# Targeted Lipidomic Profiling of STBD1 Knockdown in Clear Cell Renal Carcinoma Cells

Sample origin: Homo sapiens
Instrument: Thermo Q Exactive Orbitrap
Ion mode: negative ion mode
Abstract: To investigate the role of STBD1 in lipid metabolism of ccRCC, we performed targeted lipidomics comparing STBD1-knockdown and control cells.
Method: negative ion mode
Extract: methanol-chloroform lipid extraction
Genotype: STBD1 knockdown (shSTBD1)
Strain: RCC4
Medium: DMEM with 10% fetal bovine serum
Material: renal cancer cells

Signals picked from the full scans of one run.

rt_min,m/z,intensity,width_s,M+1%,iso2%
7.20,1135.7087,2.9e4,8,-,-
7.20,1013.4909,2.4e4,8,-,-
7.20,1081.4785,1.7e4,8,-,-
7.20,453.9265,1.6e4,47,-,-
7.20,1078.4718,1.3e4,8,-,-
7.20,434.8624,1.3e4,23,-,-
7.23,798.5317,1.3e5,13,42,-
7.23,816.5015,1.1e5,15,47,14
7.23,1087.4963,9.1e4,8,48,-
7.23,884.4901,5.8e4,21,54,-
7.23,1131.1281,4.1e4,11,-,-
7.23,1009.4791,4.0e4,10,-,-
7.23,693.4715,3.3e4,5,-,-
7.23,657.4980,3.0e4,8,-,-
7.23,1054.6517,2.5e4,6,-,-
7.23,1149.4658,2.4e4,6,-,-
7.23,1050.4386,2.1e4,6,-,-
7.23,1011.4825,2.0e4,8,-,-
7.23,836.5454,1.7e4,28,-,-
7.23,1265.9805,1.7e4,18,-,-
7.23,598.8550,1.5e4,54,-,-
7.23,1389.7123,1.3e4,11,-,-
7.26,759.5185,8.8e4,10,35,-
7.26,552.4640,6.2e4,7,41,-
7.26,542.4347,5.3e4,7,-,-
7.26,782.5565,2.7e4,7,-,-
7.26,1165.7208,2.3e4,8,-,-
7.26,226.9659,2.0e4,5,-,-
7.26,866.5194,1.8e4,18,-,-
7.26,210.0769,1.5e4,15,-,-
7.26,846.5882,1.4e4,19,-,-
7.26,732.4841,1.4e4,21,-,-
7.26,283.2280,1.4e4,29,-,-
7.28,784.5193,1.0e5,6,42,-
7.28,797.5345,7.7e4,26,-,-
7.28,733.5246,7.5e4,6,-,-
7.28,830.5109,5.0e4,6,50,-
7.28,977.5373,3.4e4,8,-,-
7.31,789.5384,5.2e4,8,-,-
7.31,760.4915,3.5e4,15,66,-
7.31,338.1977,1.6e4,55,-,-
7.31,792.8607,1.6e4,16,-,-
7.31,537.9009,1.4e4,25,-,-
7.31,257.1394,1.3e4,33,-,-
7.34,874.5608,5.2e4,16,39,-
7.34,248.9864,4.4e4,31,-,-
7.34,875.4186,3.8e4,6,-,-
7.34,383.1896,3.0e4,11,-,-
7.34,355.1583,2.5e4,13,-,-
7.34,301.1662,1.6e4,6,-,-
7.34,644.8513,1.4e4,28,-,-
7.34,506.8618,1.3e4,6,-,-
7.34,289.1296,1.2e4,8,-,-
7.36,719.4873,6.3e4,12,-,-
7.36,542.2916,2.6e4,6,-,-
7.36,839.4416,1.8e4,11,-,-
7.36,255.1238,1.5e4,39,-,-
7.36,786.8432,1.5e4,62,-,-
7.36,347.1717,1.3e4,6,-,-
7.39,928.5267,1.9e4,20,-,-
7.39,401.9257,1.9e4,108,-,-
7.39,469.9132,1.9e4,72,-,-
7.39,636.8269,1.3e4,15,-,-
7.39,777.5405,1.3e4,15,-,-
7.42,660.4615,4.0e4,8,41,-
7.42,375.8781,1.8e4,25,-,-
7.42,231.9173,1.6e4,65,-,-
7.42,912.5147,1.3e4,15,-,-
7.45,769.5033,5.9e4,8,41,-
7.45,604.8721,1.3e4,64,-,-
7.47,734.5179,7.5e4,6,36,-
7.47,810.5358,6.1e4,6,-,-
7.47,747.5658,5.1e4,18,57,-
7.47,869.5291,4.9e4,16,37,-
7.47,856.5256,4.8e4,6,-,-
7.47,937.5179,2.9e4,23,59,-
7.47,758.4981,1.8e4,18,-,-
7.47,1005.5047,1.7e4,18,-,-
7.47,900.4747,1.4e4,10,-,-
7.47,600.8543,1.2e4,23,-,-
7.50,745.5036,6.6e4,16,43,-
7.50,951.5227,6.6e4,8,55,-
7.50,892.6002,5.2e4,8,-,-
7.50,900.5766,3.0e4,16,53,-
7.50,710.4777,2.5e4,8,-,-
7.50,957.5076,2.4e4,21,-,-
7.50,1020.5128,2.1e4,8,-,-
7.50,983.6194,1.8e4,7,-,-
7.50,1046.4794,1.8e4,10,-,-
7.50,226.9623,1.5e4,16,-,-
7.50,298.8876,1.4e4,87,-,-
7.50,243.1238,1.4e4,36,-,-
7.50,764.4972,1.4e4,11,-,-
7.50,421.2271,1.3e4,6,-,-
7.50,328.1687,1.2e4,16,-,-
7.53,721.5031,1.4e5,8,-,-
7.53,827.5563,8.8e4,10,-,-
7.53,964.5374,8.4e4,8,44,-
7.53,1032.5239,5.6e4,6,48,-
7.53,1100.5124,3.8e4,6,-,-
7.53,889.5216,3.8e4,16,59,-
7.53,1271.7483,2.6e4,8,-,-
7.53,1026.5067,2.5e4,6,-,-
7.53,853.6756,2.2e4,8,-,-
7.53,295.2280,2.2e4,26,-,-
7.53,1025.4957,2.0e4,10,-,-
7.53,789.4893,1.9e4,15,65,-
7.53,954.5047,1.9e4,10,-,-
7.53,673.5308,1.7e4,10,-,-
7.53,285.9085,1.5e4,33,-,-
7.53,734.4795,1.4e4,6,-,-
7.53,287.2231,1.3e4,10,-,-
7.53,240.8707,1.3e4,49,-,-
7.56,795.5182,9.4e4,10,49,-
7.56,927.5235,3.0e4,20,-,-
7.56,255.8221,2.0e4,20,-,-
7.56,225.1493,1.4e4,15,-,-
7.56,435.8945,1.3e4,20,-,-
7.56,317.8305,1.3e4,65,-,-
7.58,786.5050,2.7e4,12,-,-
7.58,306.9376,2.2e4,26,-,-
7.58,872.4915,1.5e4,12,-,-
7.58,1465.9697,1.2e4,31,-,-
7.58,267.8480,1.2e4,26,-,-
7.61,736.5173,1.6e5,10,33,11
7.61,686.4772,4.5e4,15,38,-
7.61,784.5135,3.2e4,16,-,-
7.61,289.8856,1.4e4,65,-,-
7.61,402.8850,1.3e4,41,-,-
7.61,740.5250,1.2e4,10,-,-
7.61,207.1022,1.2e4,13,-,-
7.64,892.5326,1.5e5,11,59,-
7.64,1028.5077,5.1e4,11,60,-
7.64,1189.7565,4.3e4,10,58,-
7.64,1096.4950,2.3e4,11,-,-
7.64,950.4900,2.1e4,8,-,-
7.64,882.5036,2.0e4,8,-,-
7.64,926.5917,2.0e4,10,-,-
7.64,207.8364,1.8e4,62,-,-
7.64,432.8655,1.5e4,28,-,-
7.64,317.9513,1.4e4,28,-,-
7.64,254.9168,1.4e4,29,-,-
7.66,871.5347,1.2e5,8,52,-
7.66,847.5390,1.1e5,13,47,-
7.66,547.5076,8.9e4,7,26,-
7.66,960.5200,8.5e4,11,58,-
7.66,953.5372,8.2e4,11,44,-
7.66,816.5079,6.5e4,10,-,-
7.66,883.4943,6.3e4,18,60,-
7.66,537.4790,5.1e4,7,50,-
7.66,951.4811,4.5e4,20,59,-
7.66,598.5063,4.4e4,8,-,-
7.66,736.4887,3.5e4,11,-,-
7.66,233.1545,2.7e4,16,-,-
7.66,229.9203,2.6e4,41,-,-
7.66,939.5242,2.6e4,7,-,-
7.66,804.5022,2.5e4,13,-,-
7.66,315.8335,2.5e4,12,-,-
7.66,1019.4706,2.3e4,12,-,-
7.66,814.5167,2.3e4,10,-,-
7.66,915.5288,2.2e4,11,-,-
7.66,227.0923,2.0e4,10,-,-
7.66,255.1965,1.7e4,16,-,-
7.66,862.5601,1.6e4,10,-,-
7.66,1087.4582,1.3e4,8,-,-
7.69,1021.5246,3.4e4,11,-,-
7.69,1089.5106,2.6e4,10,-,-
7.69,1451.8091,2.3e4,7,-,-
7.69,400.9094,1.4e4,34,-,-
7.69,765.5300,1.3e4,18,-,-
7.72,771.5175,7.8e4,18,60,-
7.72,821.5681,6.1e4,8,49,-
7.72,718.4824,3.0e4,8,-,-
7.72,1122.5111,2.0e4,7,-,-
7.72,201.9404,1.2e4,42,-,-
7.75,897.5502,1.4e5,8,48,-
7.75,708.5189,1.3e5,11,37,-
7.75,918.5483,1.3e5,11,45,21
7.75,1109.6946,7.3e4,7,61,-
7.75,808.5138,4.6e4,7,-,-
7.75,1045.4852,3.8e4,11,54,-
7.75,786.5369,3.4e4,10,-,-
7.75,1054.5222,3.3e4,10,-,-
7.75,221.0244,1.8e4,23,-,-
7.75,759.5659,1.7e4,8,-,-
7.75,213.0149,1.7e4,42,-,-
7.77,909.5092,1.2e5,11,57,23
7.77,868.5321,8.4e4,13,-,-
7.77,986.5356,7.3e4,15,69,-
7.77,936.5217,3.8e4,18,-,-
7.77,840.5320,2.1e4,8,-,-
7.77,431.2592,1.7e4,16,-,-
7.77,873.4618,1.6e4,13,-,-
7.80,815.5059,1.1e5,18,-,-
7.80,977.4968,6.6e4,16,51,-
7.80,901.4779,2.2e4,11,-,-
7.83,1204.6433,1.6e5,7,-,-
7.83,1179.7377,1.6e5,8,90,-
7.83,1022.6635,8.0e4,7,-,-
7.83,712.4916,6.0e4,11,-,-
7.83,1085.6596,5.8e4,7,-,-
7.83,830.5174,4.9e4,13,-,-
7.83,233.1028,2.6e4,28,-,-
7.83,493.2420,2.2e4,8,-,-
7.83,231.8709,1.9e4,47,-,-
7.85,805.5791,9.5e4,6,-,-
7.85,823.5490,8.4e4,10,-,-
7.85,1148.4703,5.4e4,8,-,-
7.85,744.4977,3.5e4,15,-,-
7.85,812.5456,3.1e4,8,-,-
7.85,378.1537,3.0e4,18,-,-
7.88,754.5814,1.6e5,6,-,-
7.88,866.4920,1.4e5,10,54,31
7.88,938.4924,1.1e5,8,-,-
7.88,231.9313,1.1e5,8,-,-
7.88,215.1286,8.3e4,33,-,-
7.88,1002.4673,7.5e4,10,-,-
7.88,975.4385,5.7e4,8,-,-
7.88,922.5121,5.4e4,10,-,-
7.88,1043.4248,3.9e4,8,-,-
7.88,381.2802,3.2e4,21,-,-
7.88,243.1964,3.0e4,20,-,-
7.88,265.8507,2.7e4,15,-,-
7.88,217.8652,2.7e4,13,-,-
7.88,299.2231,2.2e4,15,-,-
7.88,210.0769,1.8e4,16,-,-
7.91,1482.0995,1.6e5,7,-,-
7.91,1080.4824,1.3e5,7,-,-
7.91,807.5275,1.3e5,10,-,-
7.91,859.5347,1.3e5,8,-,-
7.91,491.3419,1.2e5,7,-,-
7.91,870.5037,1.1e5,10,37,-
7.91,722.5168,1.1e5,7,-,-
7.91,844.5251,1.1e5,7,-,-
7.91,934.4799,1.1e5,10,51,46
7.91,1504.0789,9.2e4,7,141,-
7.91,798.5363,9.0e4,7,-,-
7.91,839.4636,8.0e4,8,-,-
7.91,804.4806,7.8e4,7,54,-
7.91,1410.2615,7.7e4,11,-,-
7.91,1006.4766,7.7e4,8,-,-
7.91,840.4697,7.5e4,8,-,-
7.91,825.5229,7.2e4,7,56,-
7.91,219.8451,6.9e4,85,-,-
7.91,860.5006,6.4e4,8,-,-
7.91,243.1600,5.8e4,16,-,-
7.91,221.8421,5.4e4,31,-,-
7.91,766.5410,4.9e4,16,-,-
7.91,248.9865,3.4e4,23,-,-
7.91,255.1599,3.3e4,13,-,-
7.91,255.8221,3.1e4,10,-,-
7.91,326.2206,3.0e4,21,-,-
7.91,499.3640,2.9e4,16,-,-
7.91,325.8623,2.9e4,20,-,-
7.91,943.5015,2.8e4,13,-,-
7.91,207.1386,2.6e4,23,-,-
7.91,215.1650,2.5e4,37,-,-
7.91,239.1287,2.3e4,26,-,-
7.91,241.1443,2.2e4,29,-,-
7.93,894.5477,7.4e4,13,60,-
7.93,856.5315,4.9e4,10,-,-
7.93,222.8778,3.1e4,18,-,-
7.93,502.1376,2.6e4,16,-,-
7.96,977.5379,1.5e5,8,-,-
7.96,1191.7691,7.2e4,6,-,-
7.96,838.5615,5.9e4,11,-,-
7.96,979.5484,3.8e4,7,-,-
7.96,913.5685,3.2e4,7,-,-
7.99,898.4819,1.2e5,6,55,-
7.99,596.4897,6.9e4,7,-,-
8.04,971.5097,6.2e4,6,-,-
8.04,680.4875,5.9e4,11,-,-
8.07,873.5116,1.3e5,8,46,-
8.07,941.4998,7.0e4,7,-,-
8.07,338.1974,6.3e4,26,-,-
8.07,283.1706,4.7e4,7,-,-
8.07,283.2645,3.7e4,10,-,-
8.10,1019.5158,1.6e5,8,43,-
8.10,1042.5903,1.5e5,6,-,-
8.10,311.2019,1.5e5,24,-,-
8.10,294.1791,1.5e5,47,-,-
8.10,918.5476,1.3e5,13,53,-
8.10,361.1633,1.2e5,13,-,-
8.10,1518.1196,1.1e5,6,75,-
8.10,1013.4979,9.8e4,19,-,-
8.10,283.1915,5.0e4,47,-,-
8.12,937.5808,1.4e5,7,-,-
8.12,873.5508,1.4e5,11,33,-
8.12,764.5559,1.2e5,10,-,-
8.12,421.2270,1.1e5,11,-,-
8.12,892.4893,1.1e5,6,85,-
8.12,1081.4850,5.3e4,19,-,-
8.12,315.2543,4.6e4,39,-,-
8.15,674.5130,1.4e5,11,-,-
8.15,808.5503,1.1e5,6,-,-
8.15,545.2332,7.4e4,6,-,-
8.15,335.8912,4.8e4,14,-,-
8.15,210.9491,4.0e4,52,-,-
8.18,242.1759,1.3e5,11,-,-
8.18,239.9027,9.9e4,11,-,-
8.18,208.0649,9.1e4,10,-,-
8.18,821.5329,7.6e4,8,-,-
8.18,285.9086,3.8e4,10,-,-
8.18,230.9555,3.6e4,15,-,-
8.21,700.5278,1.4e5,6,-,-
8.21,927.5597,5.0e4,8,-,-
8.21,285.2071,5.0e4,42,-,-
8.21,257.1757,4.6e4,70,-,-
8.21,201.0764,4.3e4,21,-,-
8.21,802.4956,3.9e4,6,-,-
8.21,221.0243,3.8e4,24,-,-
8.21,238.8913,3.6e4,39,-,-
8.23,886.5100,1.6e5,13,-,-
8.23,1089.5101,1.4e5,6,-,-
8.23,787.5498,1.4e5,10,-,-
8.23,236.1051,1.4e5,23,-,-
8.23,840.5962,1.2e5,6,-,-
8.23,256.9550,1.1e5,71,-,-
8.23,997.5244,1.1e5,8,-,-
8.23,690.5081,1.1e5,6,-,-
8.23,367.2644,7.3e4,21,-,-
8.23,849.6183,6.3e4,8,-,-
8.23,271.1915,3.9e4,40,-,-
8.26,979.5537,1.4e5,8,-,-
8.26,231.9312,1.2e5,19,-,-
8.26,899.5649,1.1e5,8,-,-
8.26,631.3349,1.1e5,11,-,-
8.26,621.3049,1.1e5,8,-,-
8.26,954.4917,8.6e4,10,-,-
8.26,808.4890,7.9e4,11,-,-
8.26,1054.5884,6.2e4,10,66,-
8.26,908.5839,5.7e4,8,-,-
8.26,842.5955,5.3e4,6,-,-
8.31,828.5120,6.7e4,7,-,-
8.31,668.4561,6.0e4,7,-,-
8.31,622.4663,5.5e4,7,-,-
8.34,902.4904,1.1e5,8,-,-
8.34,1048.4941,1.0e5,10,48,-
8.34,1576.0762,8.6e4,8,125,-
8.34,1508.0900,7.8e4,10,131,-
8.34,906.5022,7.3e4,10,72,-
8.34,219.8451,3.9e4,8,-,-
8.34,229.8739,3.6e4,8,-,-
8.36,834.4997,1.3e5,11,-,-
8.36,830.4948,1.2e5,13,-,-
8.36,970.4780,7.0e4,6,-,-
8.36,836.5020,6.0e4,11,68,-
8.36,213.1128,4.4e4,32,-,-
8.39,1042.4775,5.1e4,10,-,-
8.39,211.1335,4.5e4,52,-,-
8.39,339.2330,3.8e4,37,-,-
8.39,239.1286,3.6e4,8,-,-
8.39,878.5520,3.3e4,6,-,-
8.39,225.8971,2.8e4,6,-,-
8.42,974.4900,5.5e4,11,-,-
8.45,924.4594,1.0e5,11,-,-
8.45,988.5499,5.9e4,14,74,-
8.45,846.4440,5.0e4,11,-,-
8.47,662.4764,1.5e5,6,-,-
8.47,761.5164,1.5e5,14,-,-
8.47,810.5286,1.4e5,10,75,-
8.47,873.5504,9.4e4,8,-,-
8.47,227.1286,6.7e4,19,-,-
8.50,648.4821,1.6e5,6,-,-
8.50,1447.0789,1.2e5,6,-,-
8.50,534.4889,1.2e5,6,-,-
8.50,271.2279,1.2e5,90,-,-
8.50,883.4934,8.7e4,13,-,-
8.50,808.5091,6.6e4,16,-,-
8.50,619.5055,5.4e4,10,-,-
8.50,341.2334,5.3e4,65,-,-
8.52,976.6195,1.4e5,5,-,-
8.52,780.4816,1.3e5,6,49,-
8.52,788.5874,1.3e5,6,-,-
8.52,795.5739,1.1e5,6,-,-
8.52,992.7405,1.1e5,6,-,-
8.52,770.5601,9.2e4,6,-,-
8.52,491.3595,5.8e4,27,-,-
8.52,381.2799,4.4e4,27,-,-
8.55,739.5515,1.5e5,8,-,-
8.55,814.5001,1.5e5,11,-,-
8.58,953.5437,9.6e4,8,-,-
8.58,932.5171,4.8e4,11,-,-
8.60,792.5313,1.6e5,18,67,-
8.60,1006.5226,1.4e5,19,80,-
8.60,756.4794,1.3e5,10,-,-
8.60,860.5179,9.3e4,11,-,-
8.60,1074.5101,6.5e4,8,-,-
8.60,765.5520,6.3e4,6,-,-
8.60,996.4931,3.6e4,10,-,-
8.60,851.5583,3.6e4,8,-,-
8.60,854.5248,3.5e4,6,-,-
8.63,742.5397,1.2e5,18,-,-
8.63,790.5014,9.7e4,10,51,-
8.63,696.4975,7.9e4,10,-,-
8.63,928.5066,7.0e4,8,-,-
8.63,822.5638,6.5e4,6,-,-
8.63,904.6078,5.8e4,11,-,-
8.63,229.8739,5.3e4,15,-,-
8.63,821.5530,5.0e4,10,-,-
